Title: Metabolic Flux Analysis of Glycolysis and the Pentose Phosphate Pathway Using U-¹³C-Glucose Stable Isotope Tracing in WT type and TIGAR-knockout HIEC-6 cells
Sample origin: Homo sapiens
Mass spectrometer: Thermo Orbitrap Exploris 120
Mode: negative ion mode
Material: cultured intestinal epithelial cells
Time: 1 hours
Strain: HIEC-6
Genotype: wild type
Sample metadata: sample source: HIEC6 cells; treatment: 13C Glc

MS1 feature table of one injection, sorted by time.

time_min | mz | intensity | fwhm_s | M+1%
3.90 | 242.0435 | 1.7e6 | 3 | -
3.90 | 255.2330 | 6.5e5 | 27 | -
3.90 | 281.0983 | 4.2e5 | 3 | -
3.90 | 209.1547 | 4.0e5 | 8 | -
3.90 | 477.1757 | 2.9e5 | 2 | -
3.90 | 88.0404 | 2.4e5 | 19 | -
3.91 | 355.0277 | 3.9e5 | 4 | -
3.91 | 105.0193 | 3.4e5 | 3 | -
3.91 | 236.8766 | 2.7e5 | 3 | -
3.91 | 606.8451 | 2.7e5 | 4 | -
3.91 | 500.1714 | 2.6e5 | 5 | -
3.91 | 213.9264 | 1.5e5 | 3 | -
3.91 | 511.2190 | 5.8e5 | 2 | -
3.91 | 735.2712 | 4.2e5 | 3 | -
3.91 | 531.1099 | 3.7e5 | 3 | -
3.91 | 283.2643 | 3.2e5 | 26 | -
3.91 | 236.8437 | 3.1e5 | 3 | -
3.91 | 790.2035 | 2.5e5 | 4 | -
3.91 | 237.3057 | 2.4e5 | 4 | -
3.91 | 606.8556 | 2.1e5 | 4 | -
3.92 | 354.0300 | 1.1e6 | 5 | -
3.92 | 335.0223 | 7.3e5 | 3 | -
3.92 | 411.1554 | 4.1e5 | 2 | -
3.92 | 237.3386 | 4.0e5 | 3 | -
3.92 | 773.2264 | 1.1e6 | 4 | -
3.92 | 173.0568 | 9.5e5 | 2 | -
3.92 | 532.1076 | 8.4e5 | 2 | -
3.92 | 114.9493 | 6.2e5 | 3 | -
3.92 | 85.4681 | 2.9e5 | 4 | -
3.92 | 156.9445 | 2.8e5 | 2 | -
3.92 | 392.9817 | 2.3e5 | 3 | -
3.93 | 773.2030 | 1.2e6 | 4 | -
3.93 | 757.2526 | 5.5e5 | 4 | -
3.93 | 85.5790 | 4.6e5 | 4 | -
3.93 | 567.0864 | 3.3e5 | 2 | -
3.93 | 135.8948 | 1.3e6 | 5 | -
3.93 | 108.0294 | 5.3e5 | 4 | -
3.94 | 1033.3067 | 2.3e5 | 1 | -
3.94 | 217.8540 | 2.3e5 | 2 | -
3.94 | 579.1749 | 1.5e5 | 2 | -
